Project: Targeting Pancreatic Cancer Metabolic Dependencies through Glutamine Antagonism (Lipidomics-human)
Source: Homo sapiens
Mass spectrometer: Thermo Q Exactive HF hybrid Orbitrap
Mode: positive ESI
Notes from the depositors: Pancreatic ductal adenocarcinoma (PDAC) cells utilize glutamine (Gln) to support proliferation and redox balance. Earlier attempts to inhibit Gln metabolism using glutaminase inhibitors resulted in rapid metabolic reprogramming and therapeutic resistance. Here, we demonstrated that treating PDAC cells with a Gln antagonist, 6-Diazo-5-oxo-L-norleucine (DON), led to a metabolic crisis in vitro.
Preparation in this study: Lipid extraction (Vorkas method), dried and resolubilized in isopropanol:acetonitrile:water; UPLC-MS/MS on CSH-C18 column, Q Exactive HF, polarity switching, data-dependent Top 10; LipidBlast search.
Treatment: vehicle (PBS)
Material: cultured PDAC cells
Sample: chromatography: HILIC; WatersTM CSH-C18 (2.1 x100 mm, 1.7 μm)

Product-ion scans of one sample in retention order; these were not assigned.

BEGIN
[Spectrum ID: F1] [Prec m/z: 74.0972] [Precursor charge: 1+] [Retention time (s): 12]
57.0456 7
74.0972 100
END

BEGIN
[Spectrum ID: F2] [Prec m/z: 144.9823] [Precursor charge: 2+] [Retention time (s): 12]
62.9299 59
77.7227 30
77.7277 31
77.7344 47
77.7399 36
77.7615 70
77.7704 59
121.4368 50
121.4595 100
121.4836 53
121.5015 86
121.5120 31
121.5298 32
121.9668 77
END

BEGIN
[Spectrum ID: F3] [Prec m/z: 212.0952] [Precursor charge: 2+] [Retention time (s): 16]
58.0660 4
72.0814 4
77.7256 4
77.7305 3
77.7377 6
77.7590 9
77.7682 5
90.0920 3
121.4394 4
121.4628 6
121.4938 4
121.5051 9
121.5231 5
212.0952 100
END

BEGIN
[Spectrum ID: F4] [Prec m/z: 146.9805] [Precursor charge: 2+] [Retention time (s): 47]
77.7245 68
77.7324 37
77.7374 91
77.7609 74
77.7709 71
121.4153 29
121.4305 37
121.4552 88
121.4657 32
121.4808 78
121.5009 100
121.5127 30
121.5215 39
123.9646 45
END

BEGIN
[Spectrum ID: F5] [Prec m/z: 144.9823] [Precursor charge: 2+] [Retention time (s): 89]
62.9298 32
77.7142 25
77.7242 36
77.7337 25
77.7393 21
77.7567 20
77.7622 22
77.7649 32
77.7693 24
121.4423 21
121.4622 51
121.4821 37
121.5067 53
121.9665 100
END

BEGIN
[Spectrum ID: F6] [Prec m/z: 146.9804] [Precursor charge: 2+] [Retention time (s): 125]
64.9281 39
77.7247 36
77.7299 28
77.7362 71
77.7579 41
77.7634 45
77.7719 70
121.4398 54
121.4632 87
121.4866 41
121.5054 100
121.5226 31
121.5333 23
123.9647 61
END

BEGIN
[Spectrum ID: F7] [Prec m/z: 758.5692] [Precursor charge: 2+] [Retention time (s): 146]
60.0816 4
71.0738 7
86.0972 26
98.9848 11
125.0001 22
184.0735 100
758.5695 41
END

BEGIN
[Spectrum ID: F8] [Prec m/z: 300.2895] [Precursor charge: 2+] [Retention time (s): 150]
57.0707 11
62.0609 100
71.0862 5
77.7270 6
77.7354 10
77.7615 8
77.7729 6
121.4608 12
121.4776 6
121.5004 12
121.5230 5
193.1385 7
283.2629 19
300.2896 75
END

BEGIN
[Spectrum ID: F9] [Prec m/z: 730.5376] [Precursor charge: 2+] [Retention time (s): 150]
60.0816 4
71.0738 7
86.0971 23
98.9847 11
125.0000 20
184.0734 100
730.5381 51
END

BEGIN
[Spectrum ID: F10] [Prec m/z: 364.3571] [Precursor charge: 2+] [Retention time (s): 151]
55.0550 5
69.0706 5
77.7284 6
77.7362 5
77.7604 8
83.0866 7
100.1126 5
121.4421 4
121.4578 6
121.4843 7
121.5062 9
211.5429 6
282.2812 4
364.3574 100
END

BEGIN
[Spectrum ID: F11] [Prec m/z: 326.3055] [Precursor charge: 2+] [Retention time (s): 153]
57.0708 4
62.0609 3
70.0660 4
71.0864 2
77.7263 2
77.7388 4
77.7608 4
77.7699 3
88.0764 49
121.4399 3
121.4627 5
121.5057 5
121.5257 3
326.3053 100
END

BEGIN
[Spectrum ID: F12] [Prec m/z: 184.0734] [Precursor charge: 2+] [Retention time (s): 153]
77.7285 17
77.7408 19
77.7627 19
77.7721 14
86.0971 35
98.9846 13
121.4433 13
121.4678 17
121.4804 14
121.4992 14
121.5103 20
121.5288 13
125.0000 19
184.0734 100
END

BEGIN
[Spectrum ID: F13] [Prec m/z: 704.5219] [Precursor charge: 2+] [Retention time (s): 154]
60.0817 3
71.0737 6
86.0972 23
98.9847 11
125.0001 21
184.0735 100
704.5214 45
END

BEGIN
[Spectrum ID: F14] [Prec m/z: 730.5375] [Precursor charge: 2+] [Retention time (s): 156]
60.0816 4
71.0738 7
86.0972 21
98.9848 10
125.0001 20
184.0735 100
730.5385 51
END

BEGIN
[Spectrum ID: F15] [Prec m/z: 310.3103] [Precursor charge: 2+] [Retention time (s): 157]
72.0452 11
77.7251 4
77.7377 7
77.7616 5
77.7660 3
77.7718 5
121.4588 8
121.4845 5
121.4933 2
121.5045 8
121.5245 4
211.2566 5
228.2325 3
310.3105 100
END

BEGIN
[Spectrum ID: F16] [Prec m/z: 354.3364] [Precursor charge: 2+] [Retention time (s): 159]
59.0499 5
70.0659 5
77.7360 8
77.7608 10
88.0765 57
103.0759 25
121.4632 10
121.4832 8
121.5001 5
121.5111 5
121.5261 5
175.1328 5
210.1615 11
354.3365 100
END

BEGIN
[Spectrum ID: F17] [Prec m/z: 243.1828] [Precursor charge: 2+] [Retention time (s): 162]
62.0609 11
77.7409 14
77.7619 19
77.7743 11
81.0705 19
84.0815 13
102.0919 100
121.4872 13
121.5110 18
123.1170 26
193.1387 52
243.1832 85
302.1962 51
345.2375 14
END

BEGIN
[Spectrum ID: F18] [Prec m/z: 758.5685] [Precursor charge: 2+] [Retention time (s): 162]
60.0816 4
71.0737 7
86.0971 24
98.9847 11
125.0000 21
184.0734 100
758.5693 42
END

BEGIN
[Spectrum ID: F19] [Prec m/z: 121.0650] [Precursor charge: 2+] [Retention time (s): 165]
65.0394 10
77.7141 10
77.7275 24
77.7354 13
77.7412 20
77.7600 27
77.7709 21
77.7765 10
77.7824 10
91.0549 51
93.0705 100
95.0498 22
105.0455 31
121.0651 15
END

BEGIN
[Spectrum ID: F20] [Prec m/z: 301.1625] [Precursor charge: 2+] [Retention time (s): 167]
62.0609 100
63.0642 11
77.7396 11
88.0763 45
89.0797 13
91.0548 19
119.0495 11
120.0526 11
121.4640 13
121.5031 10
213.0909 28
214.0945 82
284.2660 17
301.1630 88
END

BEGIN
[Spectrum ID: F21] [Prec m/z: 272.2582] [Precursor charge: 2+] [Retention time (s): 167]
62.0609 100
77.7273 29
77.7397 28
77.7625 23
77.7665 14
77.7721 30
121.4391 25
121.4639 41
121.4880 14
121.4965 14
121.5081 39
121.5272 26
255.2314 14
272.2578 40
END

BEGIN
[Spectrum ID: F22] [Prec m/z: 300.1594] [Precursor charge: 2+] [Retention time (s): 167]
57.0708 9
62.0609 97
77.7618 6
88.0764 58
91.0549 28
119.0497 22
121.4616 8
121.5008 6
152.0619 9
170.0723 5
211.0329 6
213.0912 100
283.2635 17
300.1597 77
END

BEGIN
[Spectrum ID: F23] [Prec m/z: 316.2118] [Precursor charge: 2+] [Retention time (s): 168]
77.7591 4
77.7717 4
81.0706 7
84.0814 8
99.0449 5
100.0762 4
102.0919 50
121.4620 6
121.5082 5
123.1172 11
176.0918 4
211.0297 5
216.1232 16
316.2118 100
END

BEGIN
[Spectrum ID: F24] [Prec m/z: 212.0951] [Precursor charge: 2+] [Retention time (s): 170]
58.0660 4
72.0816 3
77.7271 1
77.7360 2
77.7629 2
88.0765 1
90.0920 4
121.4593 3
121.4878 2
121.5003 1
121.5117 2
123.0115 4
168.0692 2
212.0952 100
END

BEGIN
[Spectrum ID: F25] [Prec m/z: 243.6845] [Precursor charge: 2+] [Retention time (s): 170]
77.7243 41
77.7397 50
77.7625 54
102.0919 92
121.4372 38
121.4560 44
121.4664 32
121.4868 45
121.5000 43
121.5110 33
121.5245 35
193.6405 53
243.6842 100
303.1992 34
END

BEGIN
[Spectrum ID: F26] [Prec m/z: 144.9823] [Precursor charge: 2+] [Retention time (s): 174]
62.9301 38
77.7226 32
77.7281 40
77.7355 70
77.7598 90
77.7696 53
121.4331 42
121.4429 30
121.4596 100
121.4850 47
121.4937 33
121.5059 99
121.5260 43
121.9664 61
END

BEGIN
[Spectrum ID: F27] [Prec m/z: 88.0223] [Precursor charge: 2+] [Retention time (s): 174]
56.0503 6
59.9912 13
70.0660 26
72.9989 39
77.7112 3
77.7237 4
77.7328 6
77.7367 11
77.7441 5
77.7605 13
77.7663 4
77.7708 8
77.7771 4
88.0223 100
END

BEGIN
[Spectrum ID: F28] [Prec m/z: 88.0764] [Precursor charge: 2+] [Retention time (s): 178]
56.0502 10
59.9909 8
70.0660 40
72.9990 39
77.7146 6
77.7273 16
77.7354 10
77.7406 19
77.7546 9
77.7589 11
77.7648 15
77.7696 8
77.7745 13
88.0764 100
END

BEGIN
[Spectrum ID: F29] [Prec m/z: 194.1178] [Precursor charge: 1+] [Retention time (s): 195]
69.9161 3
72.0815 5
88.0764 30
107.0496 100
194.1181 9
END

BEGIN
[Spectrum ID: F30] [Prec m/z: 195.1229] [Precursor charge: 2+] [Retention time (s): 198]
77.7388 48
77.7595 45
77.7664 19
77.7711 25
89.0605 100
121.4345 19
121.4439 19
121.4614 54
121.4785 26
121.4897 21
121.5019 43
133.0862 24
136.0870 28
212.4765 19
END

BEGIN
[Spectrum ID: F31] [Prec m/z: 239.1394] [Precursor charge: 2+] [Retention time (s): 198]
77.7290 19
77.7382 14
77.7602 12
77.7658 15
89.0604 87
121.4444 14
121.4626 23
121.5050 23
121.5300 11
133.0860 37
193.1340 68
212.1270 12
221.1287 27
239.1390 100
END

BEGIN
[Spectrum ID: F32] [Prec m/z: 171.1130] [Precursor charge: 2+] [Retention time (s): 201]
72.0452 14
77.7270 17
77.7379 25
77.7581 15
77.7635 26
77.7715 16
89.0714 19
121.4400 17
121.4628 34
121.4847 28
121.4999 17
121.5112 27
125.1073 22
171.1129 100
END

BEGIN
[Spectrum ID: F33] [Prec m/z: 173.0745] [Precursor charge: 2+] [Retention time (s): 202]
77.7155 5
77.7288 9
77.7420 9
77.7598 9
77.7662 9
77.7760 8
102.0375 7
121.4389 8
121.4630 18
121.4797 5
121.4906 9
121.5109 15
121.5306 7
173.0744 100
END

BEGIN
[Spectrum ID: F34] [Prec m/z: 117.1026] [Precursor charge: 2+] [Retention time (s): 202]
72.0452 62
74.0971 100
77.7267 33
77.7347 23
77.7397 50
77.7539 20
77.7580 23
77.7637 41
77.7734 36
100.0762 53
121.4609 66
121.4874 35
121.5057 65
121.5267 36
END

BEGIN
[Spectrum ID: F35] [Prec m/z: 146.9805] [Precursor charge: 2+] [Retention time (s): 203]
64.9279 30
77.7161 30
77.7239 31
77.7292 35
77.7366 77
77.7610 100
77.7704 59
121.4380 60
121.4616 100
121.4781 34
121.4891 53
121.5091 92
121.5289 54
123.9645 68
END

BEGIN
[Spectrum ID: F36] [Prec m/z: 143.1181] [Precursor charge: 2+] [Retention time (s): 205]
55.0551 31
61.0404 40
77.7261 29
77.7314 35
77.7389 92
77.7630 100
77.7736 62
121.4436 47
121.4581 35
121.4688 55
121.4837 67
121.5045 84
121.5152 39
143.1177 59
END

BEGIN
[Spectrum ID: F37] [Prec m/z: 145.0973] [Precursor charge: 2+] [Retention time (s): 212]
77.7288 83
77.7360 49
77.7414 76
77.7593 52
77.7643 42
77.7685 67
77.7748 73
121.4412 72
121.4666 100
121.5001 65
121.5115 82
121.5199 40
121.5312 71
121.9660 40
END

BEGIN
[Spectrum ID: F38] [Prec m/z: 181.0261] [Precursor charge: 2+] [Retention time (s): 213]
77.7159 6
77.7244 7
77.7297 7
77.7381 15
77.7634 14
77.7745 11
83.0498 9
98.9844 10
121.4372 6
121.4627 19
121.4896 7
121.5014 8
121.5122 12
181.0261 100
END

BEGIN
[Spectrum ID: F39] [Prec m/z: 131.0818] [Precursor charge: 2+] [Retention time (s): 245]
70.0662 32
77.7262 23
77.7313 22
77.7377 34
77.7594 22
77.7648 42
77.7736 33
88.0765 100
121.4424 29
121.4642 69
121.4892 43
121.5067 56
121.5255 19
121.5346 20
END

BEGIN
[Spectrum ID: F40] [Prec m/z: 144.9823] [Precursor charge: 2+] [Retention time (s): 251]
62.9299 69
77.7294 31
77.7377 52
77.7514 21
77.7629 55
77.7740 32
121.4456 22
121.4630 68
121.4785 25
121.4898 38
121.5008 20
121.5115 40
121.5329 21
121.9665 100
END

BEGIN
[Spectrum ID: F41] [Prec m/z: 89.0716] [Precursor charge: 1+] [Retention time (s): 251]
72.0452 100
89.0716 9
END

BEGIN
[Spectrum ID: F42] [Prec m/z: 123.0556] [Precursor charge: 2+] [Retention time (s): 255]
77.7379 5
77.7437 4
77.7617 8
77.7683 5
77.7724 4
80.0502 38
96.0451 12
121.4606 7
121.4720 4
121.4867 6
121.4990 4
121.5083 10
121.5196 4
123.0556 100
END

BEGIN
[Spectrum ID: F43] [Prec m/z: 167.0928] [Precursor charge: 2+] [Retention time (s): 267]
77.7185 10
77.7295 18
77.7403 29
77.7646 18
77.7724 15
81.0454 56
121.4423 16
121.4626 30
121.4843 15
121.5106 31
121.5256 11
122.0716 26
139.0980 47
167.0929 100
END

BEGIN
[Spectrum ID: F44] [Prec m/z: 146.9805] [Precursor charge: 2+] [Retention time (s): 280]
64.9280 36
77.7288 68
77.7376 48
77.7430 38
77.7641 80
77.7758 58
121.4377 24
121.4467 36
121.4647 100
121.4823 34
121.5047 69
121.5154 31
121.5274 51
123.9647 54
END

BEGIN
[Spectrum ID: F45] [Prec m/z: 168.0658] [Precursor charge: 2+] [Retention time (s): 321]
77.7323 17
77.7447 27
77.7675 27
77.7772 22
94.0656 15
121.4510 13
121.4645 22
121.4757 14
121.4896 26
121.5088 26
121.5196 14
121.5388 12
150.0553 100
168.0661 56
END

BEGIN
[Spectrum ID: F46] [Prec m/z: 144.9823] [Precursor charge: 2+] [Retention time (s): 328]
62.9299 64
77.7329 38
77.7459 42
77.7639 37
77.7694 30
77.7796 37
121.4477 33
121.4730 71
121.4882 23
121.4983 24
121.5085 34
121.5191 47
121.5386 27
121.9667 100
END

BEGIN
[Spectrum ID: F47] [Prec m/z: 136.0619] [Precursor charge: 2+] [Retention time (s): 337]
77.7200 13
77.7327 19
77.7394 15
77.7620 20
77.7675 12
77.7724 12
77.7775 19
119.0357 22
121.4431 19
121.4676 40
121.4929 22
121.5116 44
121.5309 19
136.0618 100
END

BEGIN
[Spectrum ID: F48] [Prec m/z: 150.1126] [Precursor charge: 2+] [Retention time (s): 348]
77.7351 33
77.7461 54
77.7656 43
77.7746 23
77.7796 33
121.4463 23
121.4674 39
121.4779 25
121.4898 23
121.5070 21
121.5157 73
121.5333 22
132.1021 26
150.1128 100
END

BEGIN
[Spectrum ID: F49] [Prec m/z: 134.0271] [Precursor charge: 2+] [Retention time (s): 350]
77.7335 40
77.7410 21
77.7451 63
77.7677 64
77.7775 35
88.0223 100
121.4534 36
121.4669 25
121.4777 42
121.4912 44
121.5101 30
121.5215 48
121.5405 40
134.0268 17
END

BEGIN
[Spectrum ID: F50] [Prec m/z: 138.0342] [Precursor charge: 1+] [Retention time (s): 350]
77.7205 33
77.7325 49
77.7442 82
77.7658 81
77.7742 28
77.7794 24
91.0260 96
121.4503 40
121.4624 32
121.4733 70
121.4855 27
121.4957 29
121.5133 100
121.5319 35
END

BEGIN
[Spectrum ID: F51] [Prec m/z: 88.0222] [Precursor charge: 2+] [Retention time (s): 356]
58.9958 37
61.0116 12
70.0663 4
77.7338 11
77.7430 19
77.7513 4
77.7644 14
77.7701 7
77.7723 5
77.7765 12
77.7810 4
77.8014 6
88.0222 100
93.4738 4
END

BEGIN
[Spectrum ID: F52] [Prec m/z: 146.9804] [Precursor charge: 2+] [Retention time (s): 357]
77.7355 39
77.7461 77
77.7645 25
77.7695 42
77.7733 36
77.7775 46
121.4518 44
121.4722 100
121.4924 59
121.5086 27
121.5189 91
121.5338 27
121.5434 28
123.9646 60
END

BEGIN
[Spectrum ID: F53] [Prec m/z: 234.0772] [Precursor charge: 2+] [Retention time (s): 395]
77.7329 13
77.7381 12
77.7457 26
77.7694 31
77.7795 21
112.0734 16
121.4748 36
121.4909 12
121.5005 20
121.5212 30
121.5410 17
144.9931 100
212.6292 18
234.0773 88
END

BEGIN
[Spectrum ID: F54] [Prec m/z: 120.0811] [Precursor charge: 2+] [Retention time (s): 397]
77.7243 6
77.7299 3
77.7348 10
77.7447 13
77.7688 15
77.7761 5
77.7811 11
91.0550 7
93.0705 11
95.0497 8
103.0548 71
105.0450 7
113.0551 3
120.0811 100
END

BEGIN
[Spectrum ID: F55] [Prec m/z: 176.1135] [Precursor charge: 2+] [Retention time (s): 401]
77.7445 5
77.7685 6
77.7788 3
111.0816 19
121.4517 3
121.4773 4
121.4923 4
121.5135 4
121.5249 3
129.1049 100
176.1129 5
END

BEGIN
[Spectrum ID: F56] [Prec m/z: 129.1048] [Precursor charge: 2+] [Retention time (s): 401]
77.7438 10
77.7664 12
77.7721 7
98.0782 10
100.0939 10
111.0653 10
111.0815 62
121.4681 7
121.4785 9
121.4923 10
121.5121 10
121.5231 10
121.5426 8
129.1049 100
END

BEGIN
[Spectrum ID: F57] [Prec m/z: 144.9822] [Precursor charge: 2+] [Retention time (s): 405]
62.9299 41
77.7365 31
77.7498 34
77.7576 14
77.7679 30
77.7732 19
77.7788 16
77.7836 20
121.4572 16
121.4721 37
121.4989 42
121.5189 59
121.5400 20
121.9665 100
END

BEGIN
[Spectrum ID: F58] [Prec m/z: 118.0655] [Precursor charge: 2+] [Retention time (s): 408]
77.7243 26
77.7442 63
77.7666 60
77.7723 31
77.7818 34
95.0498 25
105.0452 40
118.0654 74
121.4486 40
121.4734 97
121.4876 29
121.4975 67
121.5179 100
121.5451 23
END

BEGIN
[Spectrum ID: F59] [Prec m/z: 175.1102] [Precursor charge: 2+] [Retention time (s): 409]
77.7334 6
77.7483 17
77.7710 16
77.7782 7
77.7837 9
110.0784 15
121.4565 7
121.4751 22
121.4953 12
121.5196 23
121.5442 8
128.1015 100
129.1048 7
175.1100 6
END

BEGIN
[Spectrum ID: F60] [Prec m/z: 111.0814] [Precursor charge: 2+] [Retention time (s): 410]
77.7317 19
77.7364 26
77.7461 44
77.7668 30
77.7742 32
77.7786 24
101.0698 42
111.0813 100
121.4498 24
121.4677 28
121.4785 36
121.4966 37
121.5201 61
121.5416 20
END

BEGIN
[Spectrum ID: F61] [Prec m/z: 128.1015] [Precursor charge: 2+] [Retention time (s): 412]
77.7345 27
77.7422 19
77.7480 29
77.7676 39
77.7777 25
110.0783 69
121.4493 23
121.4764 36
121.4918 30
121.5050 23
121.5134 40
121.5247 16
121.5447 14
128.1014 100
END

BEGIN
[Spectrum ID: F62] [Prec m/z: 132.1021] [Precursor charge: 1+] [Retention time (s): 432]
77.7344 50
77.7437 73
77.7585 24
77.7657 64
77.7712 20
77.7779 57
86.0970 95
121.4543 26
121.4725 92
121.4919 58
121.5017 28
121.5166 100
121.5249 23
121.5402 45
END

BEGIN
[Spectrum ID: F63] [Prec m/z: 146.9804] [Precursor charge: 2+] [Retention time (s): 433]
77.7235 26
77.7349 49
77.7453 82
77.7656 53
77.7710 31
77.7794 60
121.4482 38
121.4694 75
121.4797 28
121.4911 46
121.5005 24
121.5189 100
121.5352 25
123.9641 42
END

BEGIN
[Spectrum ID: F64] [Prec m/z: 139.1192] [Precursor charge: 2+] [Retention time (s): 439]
77.7349 26
77.7425 16
77.7480 18
77.7672 34
77.7777 24
81.0454 20
92.1108 100
121.4524 23
121.4677 25
121.4780 14
121.4946 28
121.5068 13
121.5164 44
121.5363 24
END

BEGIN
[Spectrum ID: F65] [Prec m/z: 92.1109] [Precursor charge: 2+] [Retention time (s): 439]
54.0125 23
77.7211 32
77.7295 37
77.7346 55
77.7427 51
77.7481 43
77.7505 29
77.7569 20
77.7629 17
77.7674 100
77.7737 32
77.7783 64
77.7898 23
92.1108 77
END

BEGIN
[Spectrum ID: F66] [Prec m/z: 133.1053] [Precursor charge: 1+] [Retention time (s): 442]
77.7321 40
77.7373 30
77.7434 54
77.7691 85
77.7778 34
77.7824 25
87.1006 64
121.4462 29
121.4555 25
121.4675 49
121.4781 39
121.4908 28
121.5010 27
121.5171 100
END

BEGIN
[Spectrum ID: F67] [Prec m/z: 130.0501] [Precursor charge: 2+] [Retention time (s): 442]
77.7343 12
77.7454 23
77.7692 22
77.7770 9
84.0451 100
121.4480 9
121.4678 16
121.4786 11
121.4896 10
121.4995 8
121.5167 25
121.5311 8
121.5411 12
130.0500 10
END

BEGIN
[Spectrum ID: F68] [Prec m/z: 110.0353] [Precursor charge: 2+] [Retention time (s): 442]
55.0299 69
77.7325 32
77.7423 35
77.7657 39
77.7786 38
82.0406 31
110.0354 56
121.4493 26
121.4687 54
121.4883 32
121.4998 19
121.5160 63
121.5393 29
128.0457 100
END

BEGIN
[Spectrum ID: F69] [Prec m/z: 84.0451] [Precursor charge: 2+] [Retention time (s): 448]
56.0504 64
77.7211 9
77.7308 11
77.7401 10
77.7459 19
77.7562 6
77.7623 9
77.7679 25
77.7746 10
77.7798 12
77.7871 6
84.0451 100
90.2486 5
93.4701 5
END

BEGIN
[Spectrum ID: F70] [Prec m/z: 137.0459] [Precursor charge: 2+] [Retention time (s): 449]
77.7360 9
77.7477 11
77.7683 12
77.7778 9
94.0403 6
110.0351 8
119.0356 14
121.4696 13
121.4932 9
121.5036 8
121.5116 6
121.5219 10
121.5396 10
137.0459 100
END

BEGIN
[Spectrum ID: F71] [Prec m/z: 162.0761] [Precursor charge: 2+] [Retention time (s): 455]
56.0504 24
77.7337 33
77.7432 36
77.7484 24
77.7644 34
77.7702 28
84.0452 100
116.0710 77
121.4725 66
121.4907 36
121.5144 66
121.5245 22
121.5378 27
130.0503 30
END

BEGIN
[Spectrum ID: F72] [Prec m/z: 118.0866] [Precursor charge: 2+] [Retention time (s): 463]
58.0660 34
59.0738 23
77.7365 5
77.7476 9
77.7672 10
77.7758 5
77.7812 7
118.0866 100
121.4534 6
121.4736 13
121.4964 9
121.5127 8
121.5237 6
121.5396 6
END

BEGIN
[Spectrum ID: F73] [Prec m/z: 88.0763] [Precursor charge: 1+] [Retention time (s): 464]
70.0660 40
73.2362 1
77.7206 2
77.7322 4
77.7437 7
77.7560 2
77.7653 3
77.7710 5
77.7798 6
85.2546 1
88.0764 100
END

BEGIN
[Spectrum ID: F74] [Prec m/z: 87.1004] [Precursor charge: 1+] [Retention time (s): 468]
53.9924 13
57.0581 12
58.0615 23
68.9100 14
70.0739 76
87.1003 100
END

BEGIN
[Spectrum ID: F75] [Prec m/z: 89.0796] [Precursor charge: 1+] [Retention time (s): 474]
55.1865 2
61.6697 2
71.0693 35
72.2654 2
77.7217 3
77.7259 2
77.7363 5
77.7457 11
77.7555 3
77.7683 14
77.7728 3
77.7807 7
78.3673 2
89.0797 100
END

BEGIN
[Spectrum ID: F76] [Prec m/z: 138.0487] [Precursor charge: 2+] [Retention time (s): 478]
63.0182 71
77.7331 45
77.7455 86
77.7641 29
77.7692 86
77.7793 59
91.0404 100
121.4548 43
121.4689 61
121.4942 65
121.5141 85
121.5343 32
121.5444 32
138.0489 72
END

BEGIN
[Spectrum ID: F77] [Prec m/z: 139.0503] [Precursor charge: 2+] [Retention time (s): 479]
74.0874 17
77.7336 16
77.7451 24
77.7679 27
92.1109 100
93.0451 28
121.0399 54
121.4685 26
121.4925 21
121.5037 14
121.5116 14
121.5227 16
121.5402 14
139.0504 42
END

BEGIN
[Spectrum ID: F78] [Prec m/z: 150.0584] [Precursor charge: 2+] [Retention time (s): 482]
56.0503 83
61.0115 66
74.0244 7
77.7434 10
77.7793 7
87.0269 11
102.0554 27
104.0534 100
121.4491 6
121.4727 12
121.4940 8
121.5131 11
133.0320 65
150.0583 15
END

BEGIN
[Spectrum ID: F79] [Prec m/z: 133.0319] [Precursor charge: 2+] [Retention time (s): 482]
58.9958 17
61.0115 65
77.7354 16
77.7458 24
77.7659 15
77.7799 16
85.0291 13
87.0270 100
121.4487 12
121.4699 25
121.4928 14
121.5197 26
121.5356 14
133.0321 39
END

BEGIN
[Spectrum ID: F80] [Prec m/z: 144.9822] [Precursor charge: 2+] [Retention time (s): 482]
62.9298 41
77.7251 26
77.7368 39
77.7469 72
77.7587 22
77.7676 57
77.7727 21
77.7815 54
121.4554 40
121.4770 80
121.4989 55
121.5152 68
121.5429 40
121.9666 100
END

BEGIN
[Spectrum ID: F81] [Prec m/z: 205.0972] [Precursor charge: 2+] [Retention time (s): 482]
77.7446 8
77.7701 11
77.7785 7
115.0546 8
118.0654 26
121.4547 7
121.4748 14
121.4984 9
121.5150 11
121.5318 6
143.0733 8
144.0812 7
146.0602 41
188.0707 100
END

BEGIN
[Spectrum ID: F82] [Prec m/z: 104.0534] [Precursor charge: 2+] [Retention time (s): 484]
56.0503 37
60.0816 11
61.0115 100
77.7339 9
77.7461 18
77.7686 19
77.7749 10
77.7837 6
121.4496 8
121.4747 19
121.4986 15
121.5177 21
121.5289 7
121.5464 6
END

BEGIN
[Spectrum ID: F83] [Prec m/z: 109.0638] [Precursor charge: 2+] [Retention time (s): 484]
60.0575 44
63.0182 100
77.7237 8
77.7361 12
77.7429 9
77.7484 17
77.7704 25
77.7797 17
121.4539 13
121.4774 23
121.4906 7
121.5011 12
121.5193 28
121.5388 11
END

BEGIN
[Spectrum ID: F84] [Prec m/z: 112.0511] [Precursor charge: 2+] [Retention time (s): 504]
69.0455 10
77.7335 7
77.7474 15
77.7676 12
77.7788 11
94.0405 6
95.0246 33
112.0510 100
121.4519 8
121.4684 8
121.4797 10
121.4964 11
121.5188 19
121.5410 9
END

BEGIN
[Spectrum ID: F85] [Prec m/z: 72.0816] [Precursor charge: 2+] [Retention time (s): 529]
53.0394 4
55.0551 100
56.0503 7
57.0582 38
72.0816 75
77.7337 5
77.7452 8
77.7665 6
77.7810 4
END

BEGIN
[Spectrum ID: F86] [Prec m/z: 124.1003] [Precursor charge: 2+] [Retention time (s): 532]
59.0684 25
77.0920 100
77.7324 12
77.7370 14
77.7462 33
77.7662 17
77.7715 14
77.7777 14
121.4533 16
121.4704 30
121.4809 13
121.4986 26
121.5211 35
121.5427 16
END

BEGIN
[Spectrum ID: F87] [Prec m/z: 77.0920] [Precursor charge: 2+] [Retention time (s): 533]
57.0528 3
59.0685 100
60.0574 4
61.0652 27
77.0920 60
END

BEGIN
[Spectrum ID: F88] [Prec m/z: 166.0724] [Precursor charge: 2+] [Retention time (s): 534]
77.7254 11
77.7370 19
77.7483 26
77.7685 31
77.7740 20
77.7825 21
121.4492 13
121.4707 26
121.4934 19
121.5044 17
121.5200 33
121.5386 11
149.0458 16
166.0725 100
END

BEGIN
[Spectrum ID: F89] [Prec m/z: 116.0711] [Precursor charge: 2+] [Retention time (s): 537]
70.0659 100
77.7227 3
77.7359 6
77.7436 4
77.7494 5
77.7675 7
77.7784 4
116.0709 15
121.4501 5
121.4760 9
121.4912 4
121.5030 5
121.5232 7
121.5434 4
END

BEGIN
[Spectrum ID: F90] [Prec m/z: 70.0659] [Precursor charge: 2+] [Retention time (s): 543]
68.0503 2
70.0660 100
77.7368 1
77.7445 1
77.7499 1
77.7678 2
77.7785 1
END

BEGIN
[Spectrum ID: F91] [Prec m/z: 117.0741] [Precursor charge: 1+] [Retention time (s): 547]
70.0659 28
71.0693 100
117.0746 19
END
